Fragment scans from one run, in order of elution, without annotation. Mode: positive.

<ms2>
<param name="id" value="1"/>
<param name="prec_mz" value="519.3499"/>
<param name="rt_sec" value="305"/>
<mass>519.349 327.164 123.058 159.078 125.092 176.019 369.677 215.183 235.179 415.338 175.112 183.136 121.102 173.096 289.909 333.189 501.327 109.121 319.184 435.276 110.108 501.224</mass>
<height>100.0 13.3 7.3 7.1 6.9 6.9 6.9 6.3 6.1 6.1 5.9 5.9 5.7 5.7 5.7 5.7 5.7 5.5 5.5 5.5 5.3 5.3</height>
</ms2>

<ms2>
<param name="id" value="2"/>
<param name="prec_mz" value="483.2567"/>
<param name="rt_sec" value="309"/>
<mass>483.257 463.268 239.122 189.119 239.031 447.268 141.148 109.065 280.173 388.226 125.106 245.140 151.079 366.136 427.262 467.344 227.132 245.067 453.216 323.207 165.120 451.268</mass>
<height>100.0 24.5 22.5 22.0 21.5 20.0 19.0 18.0 18.0 18.0 17.0 17.0 16.0 16.0 15.5 15.5 15.0 15.0 15.0 14.5 14.0 14.0</height>
</ms2>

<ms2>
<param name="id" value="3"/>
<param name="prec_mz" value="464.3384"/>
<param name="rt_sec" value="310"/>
<mass>464.339 437.191 97.105 135.078 228.120 257.242 239.084 266.156 219.137 303.247 203.123 125.099 215.143 324.128 413.183 246.144 188.146 220.158 252.198 253.195 462.278 131.085</mass>
<height>100.0 16.2 15.8 15.0 13.8 13.8 13.4 13.4 13.0 13.0 12.5 12.1 12.1 11.7 11.7 11.3 10.9 10.9 10.9 10.9 10.9 10.5</height>
</ms2>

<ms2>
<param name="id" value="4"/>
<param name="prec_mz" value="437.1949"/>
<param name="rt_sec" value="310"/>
<mass>437.193 435.373 435.266 217.194 175.112 119.086 127.121 204.118 137.099 300.147 397.292 319.107 336.170 435.198 85.028 93.070 108.080 121.098 125.099 173.135 213.076 97.068</mass>
<height>100.0 7.1 6.2 5.3 5.2 5.0 5.0 5.0 4.9 4.9 4.7 4.6 4.6 4.4 4.3 4.1 4.1 4.1 4.1 4.1 4.1 4.0</height>
</ms2>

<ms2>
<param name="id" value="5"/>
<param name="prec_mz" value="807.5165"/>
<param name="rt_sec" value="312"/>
<mass>393.309 268.262 371.328 394.313 438.321 335.306 392.282 290.250 439.330 115.108 390.801 161.127 575.462 187.095 372.326 794.384 126.050 395.250 589.801 202.128 533.192 268.102</mass>
<height>100.0 46.9 42.0 30.9 21.8 15.3 15.3 14.9 14.9 14.5 13.7 13.4 13.4 13.0 13.0 13.0 12.6 12.6 12.2 11.1 10.7 10.3</height>
</ms2>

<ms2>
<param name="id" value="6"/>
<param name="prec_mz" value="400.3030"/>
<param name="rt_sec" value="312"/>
<mass>298.275 400.306 268.263 145.053 299.271 187.147 398.225 353.217 306.156 264.064 241.049 147.074 150.136 241.210 253.049 355.289 189.977 144.990 183.182 245.142 281.084 196.100</mass>
<height>100.0 79.4 54.2 34.6 32.7 30.8 29.0 28.0 27.1 26.2 25.2 23.4 23.4 23.4 22.4 22.4 21.5 20.6 20.6 20.6 20.6 18.7</height>
</ms2>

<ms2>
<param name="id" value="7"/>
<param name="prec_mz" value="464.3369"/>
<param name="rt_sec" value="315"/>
<mass>464.336 157.122 144.102 85.032 184.116 317.220 449.311 137.052 157.086 383.255 99.081 213.114 219.107 244.154 454.128 121.104 195.123 381.701 175.130 215.165 267.131 427.287</mass>
<height>100.0 40.1 28.5 27.7 27.7 27.0 26.3 25.5 24.1 22.6 21.9 21.9 21.9 21.9 21.9 21.2 21.2 21.2 20.4 20.4 20.4 20.4</height>
</ms2>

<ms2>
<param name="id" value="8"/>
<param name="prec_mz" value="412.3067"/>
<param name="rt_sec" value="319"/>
<mass>412.307 191.177 211.204 93.072 149.137 144.100 109.053 116.069 209.156 255.090 229.160 377.263 294.280 107.089 162.114 208.086 248.119 175.172 192.170 239.084 95.100 135.122</mass>
<height>100.0 12.9 7.4 7.0 6.7 6.2 5.9 5.8 5.8 5.8 5.6 5.6 5.3 5.2 5.2 5.2 5.0 4.8 4.8 4.8 4.7 4.7</height>
</ms2>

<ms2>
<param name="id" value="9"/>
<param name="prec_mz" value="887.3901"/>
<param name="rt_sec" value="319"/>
<mass>887.391 370.292 371.176 290.215 269.163 395.203 547.295 885.550 378.157 540.348 313.327 335.232 555.338 490.224 91.056 241.105 377.151 261.066 267.160 439.245 209.061 246.159</mass>
<height>100.0 29.6 22.4 21.8 20.7 20.7 19.0 19.0 18.4 18.4 17.9 17.3 17.3 16.8 16.2 16.2 16.2 15.6 15.6 15.6 15.1 15.1</height>
</ms2>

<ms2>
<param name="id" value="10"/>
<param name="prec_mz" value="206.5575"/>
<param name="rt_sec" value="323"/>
<mass>105.033 195.049 197.013 179.005 198.051 90.947 106.039 89.944 160.988 188.140</mass>
<height>100.0 51.8 49.6 44.7 28.4 20.6 19.2 14.9 14.9 11.3</height>
</ms2>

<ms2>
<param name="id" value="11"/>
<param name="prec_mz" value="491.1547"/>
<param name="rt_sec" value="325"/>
<mass>334.097 105.034 335.100 113.070 475.109 489.337 489.304 161.097 85.028 328.138 329.257 336.093 131.083 313.228 129.057 308.261 488.298 203.140 306.243 316.915 389.094 261.173</mass>
<height>100.0 16.9 15.5 15.2 14.8 13.8 13.5 12.8 11.7 11.7 11.7 11.7 11.4 11.4 11.0 11.0 11.0 10.7 10.3 10.3 10.3 10.0</height>
</ms2>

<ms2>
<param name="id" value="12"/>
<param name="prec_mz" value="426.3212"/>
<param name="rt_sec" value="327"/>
<mass>426.322 209.185 121.100 135.114 97.100 239.244 144.104 85.028 159.067 319.953 406.767 95.086 359.408 153.093 195.100 209.118 314.212 410.200 219.198 260.125 159.031 265.218</mass>
<height>100.0 11.8 8.2 6.5 6.0 6.0 5.8 5.5 5.1 5.1 5.1 5.0 4.4 4.3 4.3 4.3 4.3 4.3 4.2 4.2 4.0 4.0</height>
</ms2>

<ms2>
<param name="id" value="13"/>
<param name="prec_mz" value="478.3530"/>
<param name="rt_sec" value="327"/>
<mass>478.356 83.082 149.142 173.133 161.102 155.108 125.090 249.146 179.100 183.096 235.094 441.013 187.109 420.276 219.142 227.165 427.258 133.106 243.175 353.232 157.121 248.113</mass>
<height>100.0 20.5 19.5 19.5 18.9 17.3 16.8 16.8 15.1 15.1 15.1 15.1 14.6 14.6 14.1 14.1 14.1 13.5 13.5 13.5 13.0 13.0</height>
</ms2>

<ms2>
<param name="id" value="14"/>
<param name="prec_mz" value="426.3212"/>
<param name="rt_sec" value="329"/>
<mass>426.322 91.059 121.103 209.173 232.123 209.191 109.100 418.241 85.039 111.109 191.181 269.189 323.110 347.201 181.121 359.200 377.193 123.122 291.192 424.270 163.111 283.164</mass>
<height>100.0 7.5 6.9 6.4 6.4 6.1 5.7 5.5 4.9 4.9 4.8 4.8 4.8 4.8 4.6 4.6 4.5 4.3 4.3 4.3 4.2 4.0</height>
</ms2>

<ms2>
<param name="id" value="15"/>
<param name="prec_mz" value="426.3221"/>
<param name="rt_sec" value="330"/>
<mass>426.321 122.105 209.194 193.094 285.168 311.197 97.091 421.162 107.092 389.015 121.106 144.107 204.185 223.202 291.104 388.308 424.282 162.107 133.062 184.181 205.194 383.165</mass>
<height>100.0 15.7 11.1 10.3 10.0 10.0 9.4 9.4 8.9 8.9 8.6 8.6 8.3 8.3 8.3 8.3 8.3 8.0 7.7 7.7 7.7 7.7</height>
</ms2>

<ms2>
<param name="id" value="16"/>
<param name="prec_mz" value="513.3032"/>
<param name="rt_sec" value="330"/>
<mass>513.306 468.266 467.265 258.182 209.153 125.061 131.094 109.103 143.071 99.045 291.192 445.225 167.107 199.020 267.131 143.109 393.190 497.216 186.086 233.144 379.296 411.261</mass>
<height>100.0 47.1 46.6 24.7 24.1 21.3 20.7 20.1 19.0 18.4 18.4 18.4 17.8 17.8 17.8 17.2 17.2 17.2 16.7 16.7 16.7 16.7</height>
</ms2>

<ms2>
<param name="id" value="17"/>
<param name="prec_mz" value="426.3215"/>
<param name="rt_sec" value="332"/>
<mass>426.321 193.112 219.224 249.227 391.253 113.137 109.103 209.186 149.098 121.100 201.022 235.131 91.054 155.105 191.178 215.180 349.234 95.084 285.228 313.044 341.186 379.242</mass>
<height>100.0 20.3 18.8 18.8 18.8 18.2 17.7 17.7 17.2 16.7 15.6 15.6 15.1 15.1 15.1 14.6 14.6 13.0 13.0 13.0 13.0 13.0</height>
</ms2>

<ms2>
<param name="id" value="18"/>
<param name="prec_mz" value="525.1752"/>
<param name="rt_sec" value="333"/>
<mass>525.173 523.329 293.174 509.341 243.107 183.137 329.026 221.869 97.069 247.019 301.214 367.254 221.151 227.060 265.214 279.234 455.338 157.106 157.122 179.104 215.160 228.804</mass>
<height>100.0 12.4 7.1 5.9 5.7 5.5 5.5 5.2 4.9 4.9 4.7 4.7 4.5 4.5 4.5 4.5 4.5 4.4 4.4 4.4 4.4 4.4</height>
</ms2>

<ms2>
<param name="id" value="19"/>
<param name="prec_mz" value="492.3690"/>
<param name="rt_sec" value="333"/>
<mass>492.368 127.114 489.355 319.187 351.198 95.086 160.119 237.108 145.110 160.085 185.155 379.273 137.061 146.112 194.125 235.085 247.088 311.212 421.261 489.293 333.211 193.158</mass>
<height>100.0 14.2 13.1 12.9 9.4 8.9 8.9 8.9 8.7 8.4 8.4 8.4 8.1 8.1 8.1 8.1 8.1 8.1 8.1 8.1 7.6 7.3</height>
</ms2>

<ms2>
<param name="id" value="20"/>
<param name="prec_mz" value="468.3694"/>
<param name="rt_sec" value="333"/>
<mass>468.370 307.259 265.140 223.107 243.178 151.114 453.216 178.089 179.148 175.138 466.354 243.026 97.103 161.132 257.223 191.096 121.060 355.229 145.105 325.157 109.099 159.136</mass>
<height>100.0 27.4 19.3 18.9 18.9 17.5 17.5 17.0 17.0 16.5 16.5 16.0 15.6 15.6 15.6 15.1 14.6 14.6 14.1 14.1 13.7 13.7</height>
</ms2>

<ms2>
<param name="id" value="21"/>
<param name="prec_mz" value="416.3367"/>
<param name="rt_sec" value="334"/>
<mass>416.340 85.031 227.129 287.176 184.095 399.238 410.725 400.237 218.132 335.013 145.046 410.164 135.082 373.134 379.285 177.123 232.142 123.045 210.139 391.145 125.099 229.141</mass>
<height>100.0 18.6 11.5 9.6 9.3 9.3 9.3 8.3 8.1 8.1 7.8 7.8 7.4 7.4 7.4 7.1 7.1 6.9 6.9 6.9 6.6 6.6</height>
</ms2>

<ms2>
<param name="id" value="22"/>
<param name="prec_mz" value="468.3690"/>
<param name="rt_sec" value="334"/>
<mass>468.369 307.266 466.353 372.229 137.132 143.112 175.150 269.104 96.087 101.059 85.027 157.146 191.146 301.104 359.174 459.500 453.216 93.070 99.076 161.135 406.169 424.246</mass>
<height>100.0 17.0 15.7 11.4 9.9 8.6 8.6 8.4 8.1 8.1 7.8 7.6 7.6 7.6 7.6 7.6 7.3 7.1 7.1 7.1 7.1 7.1</height>
</ms2>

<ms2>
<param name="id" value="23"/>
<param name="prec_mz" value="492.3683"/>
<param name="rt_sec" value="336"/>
<mass>492.368 490.352 254.032 95.049 471.794 489.349 91.055 200.156 425.338 107.084 127.071 151.077 195.173 229.163 251.121 472.365 179.108 247.260 291.189 297.239 319.192 85.030</mass>
<height>100.0 15.0 13.6 12.2 12.2 12.2 11.5 11.5 11.5 11.2 11.2 11.2 11.2 11.2 11.2 11.2 10.8 10.8 10.8 10.8 10.8 10.5</height>
</ms2>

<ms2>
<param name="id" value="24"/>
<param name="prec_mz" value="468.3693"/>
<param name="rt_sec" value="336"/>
<mass>468.368 466.354 220.084 175.154 289.259 143.088 281.200 332.201 179.183 307.262 305.171 341.179 403.244 99.083 123.116 275.182 121.102 276.197 424.279 105.068 368.358 107.093</mass>
<height>100.0 18.7 17.6 13.9 13.9 12.4 11.6 11.6 11.2 11.2 10.9 10.9 10.9 10.5 10.5 10.5 10.1 10.1 10.1 9.7 9.7 9.4</height>
</ms2>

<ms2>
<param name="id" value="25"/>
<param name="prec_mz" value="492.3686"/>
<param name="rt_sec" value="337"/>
<mass>492.367 457.294 476.789 207.101 350.679 125.096 212.124 177.168 468.274 118.040 251.196 425.218 490.366 117.077 142.077 175.114 183.117 353.243 426.743 133.099 219.092 265.863</mass>
<height>100.0 26.1 16.6 15.2 15.2 14.8 14.5 12.7 12.4 12.0 12.0 12.0 12.0 11.7 11.7 11.3 11.0 11.0 10.6 10.2 10.2 10.2</height>
</ms2>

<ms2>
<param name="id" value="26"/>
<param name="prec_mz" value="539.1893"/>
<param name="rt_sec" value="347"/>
<mass>539.189 121.071 157.125 475.225 112.041 175.132 297.214 143.107 391.245 537.324 353.108 158.131 193.158 505.375 233.199 395.214 399.346 117.075 209.121 224.009 233.174 131.064</mass>
<height>100.0 10.1 9.4 8.7 7.2 6.7 6.3 6.2 6.2 6.2 6.0 5.8 5.8 5.8 5.6 5.6 5.6 5.4 5.4 5.4 5.4 5.3</height>
</ms2>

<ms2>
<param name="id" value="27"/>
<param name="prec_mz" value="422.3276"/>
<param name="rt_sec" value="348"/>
<mass>422.329 405.158 363.334 320.292 322.183 127.107 85.032 103.041 149.132 287.129 119.088 173.135 318.276 351.125 394.205 197.049 353.130 405.203 300.071 376.285 111.075 263.126</mass>
<height>100.0 48.2 30.5 26.4 17.8 16.7 16.2 15.7 15.7 15.2 14.7 14.7 14.7 14.7 14.7 14.2 14.2 14.2 13.7 13.7 12.7 12.7</height>
</ms2>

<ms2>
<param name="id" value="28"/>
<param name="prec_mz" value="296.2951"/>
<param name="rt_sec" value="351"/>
<mass>296.294 151.116 277.240 197.136 280.229 111.075 235.079 283.124 123.115 238.219 241.142 277.177 253.090 278.226 278.282 279.233 91.054 174.127 205.114</mass>
<height>100.0 12.2 10.5 9.8 9.4 9.1 8.7 8.7 8.4 8.4 8.4 8.4 7.7 7.7 7.7 6.6 5.9 5.9 5.2</height>
</ms2>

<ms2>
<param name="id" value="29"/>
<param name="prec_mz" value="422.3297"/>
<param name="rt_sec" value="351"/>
<mass>303.160 109.090 420.295 339.217 403.312 219.183 405.167 181.059 95.082 285.144 363.212 85.024 121.080 141.165 222.964 351.127 235.097 368.292 381.090 277.187 201.039 387.142</mass>
<height>100.0 39.6 38.5 37.5 37.5 36.5 36.5 35.4 34.4 33.3 33.3 32.3 32.3 32.3 31.3 30.2 29.2 29.2 29.2 28.1 27.1 27.1</height>
</ms2>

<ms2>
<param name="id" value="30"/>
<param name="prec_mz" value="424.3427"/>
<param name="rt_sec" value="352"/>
<mass>424.340 422.322 405.162 111.080 223.131 233.229 269.189 400.254 254.137 273.187 144.102 163.113 85.031 158.123 361.237 189.124 318.182 123.109 258.995 353.134 120.087 287.102</mass>
<height>100.0 48.3 32.9 19.7 19.2 16.2 15.8 15.4 14.5 13.7 13.2 13.2 12.8 12.8 12.8 12.4 12.4 12.0 12.0 12.0 11.5 11.5</height>
</ms2>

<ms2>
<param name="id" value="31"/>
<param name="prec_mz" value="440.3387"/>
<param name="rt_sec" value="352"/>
<mass>440.338 223.128 365.123 133.085 167.110 129.070 423.336 281.137 367.311 123.078 145.043 221.131 219.207 311.198 328.213 422.885 99.081 107.086 127.116 257.122 279.233 135.114</mass>
<height>100.0 14.2 10.2 9.9 9.7 9.4 9.4 8.9 8.6 8.1 8.1 8.1 7.8 7.8 7.8 7.8 7.5 7.5 7.5 7.5 7.5 7.3</height>
</ms2>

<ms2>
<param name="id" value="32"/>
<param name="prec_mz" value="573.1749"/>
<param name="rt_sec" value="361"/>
<mass>573.175 95.086 233.102 451.136 133.083 437.191 135.112 325.226 454.166 189.045 528.301 546.154 151.067 298.252 387.203 459.179 462.299 281.153 571.394 491.186 571.305 486.180</mass>
<height>100.0 23.3 23.3 22.6 22.0 22.0 20.1 20.1 19.5 18.9 18.9 18.9 17.6 17.6 17.6 17.6 17.6 17.0 17.0 16.4 16.4 15.7</height>
</ms2>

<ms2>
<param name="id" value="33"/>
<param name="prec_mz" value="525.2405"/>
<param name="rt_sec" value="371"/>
<mass>525.242 445.284 243.161 375.241 261.174 401.263 207.053 446.283 269.183 385.294 208.065 331.217 419.265 233.070 349.228 357.231 419.225 387.175 244.163 225.155 402.229 224.141</mass>
<height>100.0 20.5 12.1 10.9 8.8 7.4 7.3 7.1 7.0 6.1 5.6 5.5 5.5 5.4 5.2 5.2 4.6 4.4 4.3 4.2 3.8 3.7</height>
</ms2>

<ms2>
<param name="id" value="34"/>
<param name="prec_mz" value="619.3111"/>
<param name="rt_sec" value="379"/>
<mass>619.310 539.418 499.358 177.113 541.423 540.425 539.354 133.088 371.230 500.371 89.061 228.982 617.380 617.419 287.159 195.059 239.090 283.115 124.988 283.174 265.104 257.251</mass>
<height>100.0 27.0 16.8 5.7 5.2 4.9 4.4 3.9 3.6 3.6 3.2 2.9 2.9 2.9 2.8 2.7 2.7 2.6 2.6 2.5 2.4 2.4</height>
</ms2>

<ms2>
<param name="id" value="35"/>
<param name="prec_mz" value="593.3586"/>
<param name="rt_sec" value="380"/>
<mass>517.373 495.389 512.418 133.086 496.396 513.413 518.377 327.201 333.209 245.104 286.188 319.231 591.422 221.138 309.216 512.355 590.396 89.066 495.463 175.143 199.070 301.273</mass>
<height>100.0 62.2 43.0 29.5 22.0 17.6 12.4 8.3 7.3 7.1 6.6 6.6 6.6 6.4 6.4 6.4 6.4 6.2 6.2 6.0 6.0 6.0</height>
</ms2>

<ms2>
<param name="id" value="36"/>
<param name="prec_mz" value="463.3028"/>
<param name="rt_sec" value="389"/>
<mass>463.302 385.292 443.155 244.241 461.293 191.776 424.261 424.778 177.107 329.180 189.108 363.317 392.210 259.216 460.334 117.083 177.165 309.092 233.150 107.084 265.236 345.144</mass>
<height>100.0 32.7 14.7 14.4 14.0 13.3 13.3 12.2 11.9 11.9 11.5 11.2 11.2 10.8 10.8 10.4 10.4 10.4 10.1 9.7 9.4 9.4</height>
</ms2>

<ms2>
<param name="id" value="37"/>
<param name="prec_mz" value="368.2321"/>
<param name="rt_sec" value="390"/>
<mass>368.230 203.109 289.132 232.141 174.091 324.324 233.028 213.073 107.069 289.283 309.271 349.211 268.255 333.279 339.208 215.165 261.111 291.151 326.332 366.233 175.038 327.228</mass>
<height>100.0 52.2 48.3 33.9 29.4 28.3 18.9 18.3 17.2 16.7 16.7 16.1 15.6 15.6 15.6 15.0 15.0 15.0 15.0 15.0 14.4 14.4</height>
</ms2>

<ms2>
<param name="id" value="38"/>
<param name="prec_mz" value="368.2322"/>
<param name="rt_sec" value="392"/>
<mass>368.229 203.112 324.325 289.129 347.174 268.260 348.192 81.071 201.098 261.146 127.143 183.212 301.075 307.149 339.184 232.132 234.139 339.713 231.093 358.189 107.055 185.047</mass>
<height>100.0 33.0 31.1 17.6 15.4 15.1 12.5 12.2 12.2 11.9 11.5 11.2 11.2 11.2 11.2 10.6 10.6 10.6 10.3 10.3 9.9 9.6</height>
</ms2>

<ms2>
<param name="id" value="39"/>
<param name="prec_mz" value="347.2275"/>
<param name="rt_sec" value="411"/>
<mass>347.225 203.112 233.138 232.136 307.141 290.123 289.129 223.131 231.092 209.069 327.290 318.164 251.158 113.057 202.099 238.142 249.109 174.053 191.058 318.697 175.085 253.093</mass>
<height>100.0 34.1 18.1 17.8 14.7 14.5 13.7 12.4 12.4 10.6 10.1 9.6 9.3 9.0 8.8 8.8 8.8 8.5 8.3 8.3 8.0 8.0</height>
</ms2>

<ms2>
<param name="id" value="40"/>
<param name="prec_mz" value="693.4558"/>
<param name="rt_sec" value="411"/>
<mass>693.456 357.217 356.218 348.245 337.207 356.698 351.142 357.334 228.133 228.175 95.086 184.070 261.131 468.318 332.194 676.377 249.004 367.147 472.763 482.280 109.065 137.127</mass>
<height>100.0 8.6 7.9 5.2 5.1 5.1 4.4 4.4 4.3 4.3 4.0 4.0 3.9 3.9 3.8 3.8 3.6 3.6 3.6 3.6 3.5 3.5</height>
</ms2>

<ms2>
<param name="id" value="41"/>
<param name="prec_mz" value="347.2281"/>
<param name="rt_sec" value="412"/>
<mass>347.229 203.110 231.090 232.134 249.101 174.089 247.081 307.141 321.183 187.063 203.054 212.121 133.018 173.031 306.117 323.206 123.115 155.030 229.082 243.094 204.126 125.070</mass>
<height>100.0 27.0 14.4 11.5 10.4 9.8 8.9 8.9 8.1 6.6 6.6 6.6 6.2 6.2 6.2 6.2 6.0 6.0 6.0 6.0 5.9 5.7</height>
</ms2>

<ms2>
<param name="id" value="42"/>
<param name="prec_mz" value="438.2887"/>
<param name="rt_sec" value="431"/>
<mass>438.289 99.083 329.192 233.180 133.088 435.781 427.303 117.076 188.100 156.153 89.059 177.108 240.113 173.070 222.929 265.180 276.160 382.319 436.313 97.065 233.156 197.231</mass>
<height>100.0 31.5 22.6 18.7 17.0 17.0 16.2 15.7 15.3 14.9 14.0 14.0 14.0 13.6 13.6 13.6 13.6 13.6 13.2 12.8 12.8 12.3</height>
</ms2>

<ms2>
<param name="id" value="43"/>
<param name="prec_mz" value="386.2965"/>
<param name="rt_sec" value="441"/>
<mass>117.091 175.133 115.112 233.175 291.219 173.154 118.095 368.388 101.096 176.137 115.074 117.114 193.145 251.187 292.222 99.078 97.067 309.226 367.268 116.115 234.175 338.380</mass>
<height>100.0 68.3 46.0 41.1 15.9 14.7 14.0 8.7 7.9 7.4 6.9 6.0 5.9 5.9 5.1 4.5 4.3 4.1 3.9 3.6 3.4 3.4</height>
</ms2>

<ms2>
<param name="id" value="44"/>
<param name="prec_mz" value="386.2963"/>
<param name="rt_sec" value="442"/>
<mass>117.091 175.134 115.111 233.175 291.217 173.154 368.389 115.076 99.080 176.135 173.115 234.179 118.094 135.102 338.380 369.397 292.220 309.239 367.275 101.096 349.260 251.198</mass>
<height>100.0 64.1 30.9 28.8 22.7 21.4 13.8 12.1 10.4 9.0 8.5 8.3 7.8 7.0 7.0 6.7 5.8 5.2 5.2 4.9 4.2 4.0</height>
</ms2>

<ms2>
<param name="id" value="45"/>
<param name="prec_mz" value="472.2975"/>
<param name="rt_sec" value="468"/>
<mass>472.299 173.153 189.003 249.067 470.797 365.147 117.090 304.111 307.103 115.110 247.051 97.107 263.039 455.370 231.053 161.011 364.131 162.977 424.202 213.030 363.144 367.145</mass>
<height>100.0 62.7 38.8 34.3 26.9 26.4 24.4 23.9 23.9 23.4 21.9 21.4 20.4 20.4 19.9 18.4 18.4 17.9 16.4 15.9 15.9 15.9</height>
</ms2>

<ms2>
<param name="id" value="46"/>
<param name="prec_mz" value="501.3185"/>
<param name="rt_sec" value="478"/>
<mass>501.321 115.112 367.143 173.157 249.063 189.022 232.112 305.093 223.051 247.053 237.102 365.152 367.262 176.073 210.038 246.044 306.114 481.235 482.237 499.079 117.093 174.154</mass>
<height>100.0 53.4 41.4 38.4 36.1 32.3 27.1 24.8 24.1 24.1 22.6 21.8 21.8 21.1 21.1 21.1 21.1 21.1 21.1 21.1 20.3 20.3</height>
</ms2>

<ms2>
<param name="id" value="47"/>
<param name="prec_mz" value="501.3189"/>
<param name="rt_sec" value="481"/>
<mass>501.322 115.113 247.050 173.155 191.022 249.065 209.030 289.100 305.098 365.156 175.134 233.176 303.103 367.150 347.135 249.042 251.090 309.092 189.002 320.190 421.193 116.121</mass>
<height>100.0 63.3 42.2 35.2 26.3 24.1 23.3 20.4 20.0 19.6 17.4 17.0 17.0 17.0 16.7 15.6 14.8 14.8 14.4 13.7 13.3 13.0</height>
</ms2>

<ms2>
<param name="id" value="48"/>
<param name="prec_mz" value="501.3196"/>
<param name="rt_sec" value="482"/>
<mass>117.089 115.111 501.322 305.089 249.064 175.136 425.183 173.157 348.175 191.055 233.171 498.405 244.092 208.037 247.048 331.084 305.050 320.167 390.266 137.048 191.017 258.165</mass>
<height>100.0 71.0 67.2 55.0 45.0 42.7 39.7 34.4 31.3 29.8 29.8 29.8 28.2 26.7 26.7 26.7 26.0 26.0 26.0 25.2 25.2 25.2</height>
</ms2>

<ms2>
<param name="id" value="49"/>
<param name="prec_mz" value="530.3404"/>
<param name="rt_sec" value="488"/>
<mass>530.342 175.133 115.112 367.142 117.091 173.154 307.107 423.210 247.047 482.218 528.835 162.028 108.084 291.212 363.129 347.130 177.077 231.198 480.224 188.994 204.051 246.061</mass>
<height>100.0 40.5 32.4 27.1 23.8 22.4 21.4 20.0 19.5 19.5 19.5 18.6 18.1 18.1 18.1 17.6 17.1 16.7 16.2 15.7 15.2 15.2</height>
</ms2>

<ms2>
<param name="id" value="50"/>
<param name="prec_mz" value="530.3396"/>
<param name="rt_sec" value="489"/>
<mass>530.337 189.006 307.091 233.178 249.050 423.188 77.107 101.093 309.098 157.121 231.180 175.135 247.046 191.014 305.089 173.130 206.033 250.067 320.113 349.267 160.009 174.159</mass>
<height>100.0 39.5 37.6 31.8 24.8 24.2 23.6 23.6 22.9 22.3 22.3 21.7 21.0 20.4 20.4 19.8 19.1 19.1 19.1 19.1 17.8 17.8</height>
</ms2>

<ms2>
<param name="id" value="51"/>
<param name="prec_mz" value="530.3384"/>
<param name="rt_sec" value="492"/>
<mass>530.344 115.113 249.061 423.185 209.031 247.046 117.091 233.179 173.150 289.088 101.095 261.133 207.012 234.181 99.083 213.154 307.103 320.112 248.032 425.172 203.082 251.075</mass>
<height>100.0 60.2 53.9 41.9 37.2 36.6 33.5 30.9 30.4 28.8 23.6 22.0 20.9 20.9 19.9 19.9 19.9 19.9 19.4 19.4 18.8 18.8</height>
</ms2>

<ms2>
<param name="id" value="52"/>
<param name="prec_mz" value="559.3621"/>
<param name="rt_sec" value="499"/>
<mass>559.358 115.112 117.089 173.153 557.850 365.151 207.013 233.180 521.265 307.108 193.018 305.086 159.136 161.011 368.133 231.056 250.045 309.101 291.086 116.109 174.130 249.062</mass>
<height>100.0 47.5 45.9 31.7 30.6 29.5 27.3 26.8 25.7 25.1 24.6 24.6 21.9 19.7 19.7 19.1 18.6 18.0 17.5 16.4 16.4 16.4</height>
</ms2>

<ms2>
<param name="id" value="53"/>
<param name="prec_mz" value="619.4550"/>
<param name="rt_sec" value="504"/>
<mass>157.122 117.091 99.080 175.132 233.174 115.076 215.162 291.215 273.209 158.126 101.094 349.253 81.032 234.180 407.300 235.161 371.236 206.138 331.244 293.203 487.329 429.280</mass>
<height>100.0 71.2 51.0 51.0 43.1 33.5 26.9 24.8 15.1 13.8 12.5 10.5 10.2 9.6 8.9 8.5 8.3 8.1 7.7 7.3 7.3 6.9</height>
</ms2>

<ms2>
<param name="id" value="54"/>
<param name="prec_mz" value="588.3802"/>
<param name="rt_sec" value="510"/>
<mass>588.385 115.111 173.155 233.177 231.193 307.108 305.085 291.209 135.103 174.064 99.097 176.141 175.133 289.103 348.183 290.092 423.180 540.273 261.137 306.103 265.065 464.202</mass>
<height>100.0 83.6 76.9 55.8 51.9 47.1 45.2 35.6 33.6 33.6 32.7 32.7 31.7 31.7 31.7 30.8 30.8 30.8 29.8 28.9 26.9 26.9</height>
</ms2>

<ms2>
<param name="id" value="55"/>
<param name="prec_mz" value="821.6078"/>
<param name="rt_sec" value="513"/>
<mass>173.154 117.092 175.133 115.111 231.195 233.175 291.217 174.158 349.262 115.075 465.343 232.197 289.238 101.095 118.093 523.380 234.178 350.271 176.135 173.117 191.127 292.220</mass>
<height>100.0 75.6 52.4 45.0 38.4 33.8 17.1 13.2 12.2 11.9 9.9 7.9 7.7 7.6 7.5 7.3 7.0 6.4 5.9 5.8 5.6 5.6</height>
</ms2>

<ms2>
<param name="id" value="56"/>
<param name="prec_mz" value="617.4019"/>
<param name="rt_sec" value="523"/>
<mass>617.402 173.153 305.087 247.046 251.057 175.137 191.019 173.201 233.175 613.930 291.213 366.155 101.095 249.065 389.290 207.018 211.023 251.079 175.067 189.010 291.189 482.233</mass>
<height>100.0 77.0 53.2 43.9 40.3 39.6 38.1 32.4 28.8 28.1 26.6 26.6 25.2 24.5 23.7 23.0 23.0 23.0 22.3 21.6 20.1 20.1</height>
</ms2>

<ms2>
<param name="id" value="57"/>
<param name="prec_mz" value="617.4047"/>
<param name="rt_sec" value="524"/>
<mass>117.090 175.131 173.153 617.402 233.175 465.342 249.049 115.112 291.216 115.075 174.156 407.309 247.044 191.174 231.162 349.256 108.094 307.093 77.058 232.193 173.128 175.164</mass>
<height>100.0 83.6 78.8 70.8 63.7 43.8 34.5 31.9 23.9 22.1 21.7 20.8 20.3 19.5 19.5 19.0 16.8 16.8 15.9 15.5 15.0 15.0</height>
</ms2>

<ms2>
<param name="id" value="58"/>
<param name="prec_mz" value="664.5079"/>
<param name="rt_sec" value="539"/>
<mass>173.154 115.111 175.133 269.735 231.192 658.989 501.394 301.214 243.175 255.166 328.238 217.180 233.176 543.381 482.381 117.094 487.325 99.085 249.164 618.423 307.247 427.332</mass>
<height>100.0 87.0 35.8 33.3 30.9 30.9 30.1 29.3 28.5 28.5 26.0 25.2 25.2 25.2 24.4 23.6 22.8 21.1 21.1 21.1 20.3 20.3</height>
</ms2>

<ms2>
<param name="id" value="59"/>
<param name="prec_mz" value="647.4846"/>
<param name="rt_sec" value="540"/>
<mass>117.091 173.154 175.132 115.112 233.174 291.218 101.096 118.096 174.157 231.194 115.075 349.260 176.137 116.115 234.176 407.303 173.119 309.229 408.300 425.312 100.085 135.098</mass>
<height>100.0 83.0 83.0 81.5 50.9 26.0 15.7 15.4 15.4 14.9 13.0 12.1 10.7 8.9 7.9 6.9 6.3 4.6 4.6 4.4 4.2 4.1</height>
</ms2>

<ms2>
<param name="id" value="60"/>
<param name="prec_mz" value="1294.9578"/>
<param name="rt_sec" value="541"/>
<mass>173.153 231.195 115.112 117.091 1294.960 289.238 232.197 365.292 101.097 423.331 191.163 175.132 247.187 307.248 481.379 347.278 115.076 249.204 348.286 233.174 174.157 177.149</mass>
<height>100.0 48.6 46.7 20.8 14.6 12.7 12.5 12.0 11.2 10.8 10.5 10.1 9.1 9.1 8.9 8.8 8.7 7.3 6.9 6.0 5.7 5.4</height>
</ms2>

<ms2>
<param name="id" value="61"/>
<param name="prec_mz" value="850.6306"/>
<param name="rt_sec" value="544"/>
<mass>173.154 115.112 117.092 175.134 233.174 291.216 349.260 231.197 115.076 176.136 174.157 292.219 173.115 425.308 483.356 99.079 367.270 289.237 414.438 217.177 176.173 233.226</mass>
<height>100.0 67.5 54.8 54.0 36.2 26.0 21.6 20.5 18.0 15.7 15.6 11.6 11.1 9.7 9.1 8.6 8.1 8.0 7.6 7.4 7.3 7.3</height>
</ms2>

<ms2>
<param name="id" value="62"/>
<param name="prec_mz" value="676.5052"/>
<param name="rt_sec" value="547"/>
<mass>117.092 173.153 175.133 115.112 233.175 231.196 291.215 101.096 115.075 349.259 174.159 116.116 176.135 159.137 118.095 407.297 215.165 234.178 292.221 465.341 232.199 99.082</mass>
<height>100.0 99.4 80.1 78.4 36.4 23.9 21.1 16.7 15.9 12.2 11.2 9.6 8.6 7.9 7.8 6.9 6.3 6.0 5.7 5.5 5.1 4.8</height>
</ms2>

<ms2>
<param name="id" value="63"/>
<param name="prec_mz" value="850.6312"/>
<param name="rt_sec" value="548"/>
<mass>173.153 117.091 175.133 115.112 233.175 115.077 231.195 291.214 349.260 289.237 173.119 249.206 234.177 159.138 350.268 407.299 465.337 292.221 231.158 101.100 640.458 174.155</mass>
<height>100.0 75.1 57.5 43.5 36.7 27.1 23.8 17.9 13.1 13.0 9.3 8.9 8.8 8.5 7.2 6.8 6.8 6.5 6.3 5.9 5.7 5.5</height>
</ms2>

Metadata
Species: Homo sapiens
Acquired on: maXis
Time: Week 8
Method: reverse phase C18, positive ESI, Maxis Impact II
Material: skin swab, armpit
Clinical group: healthy
Study: Lululemon clothes study
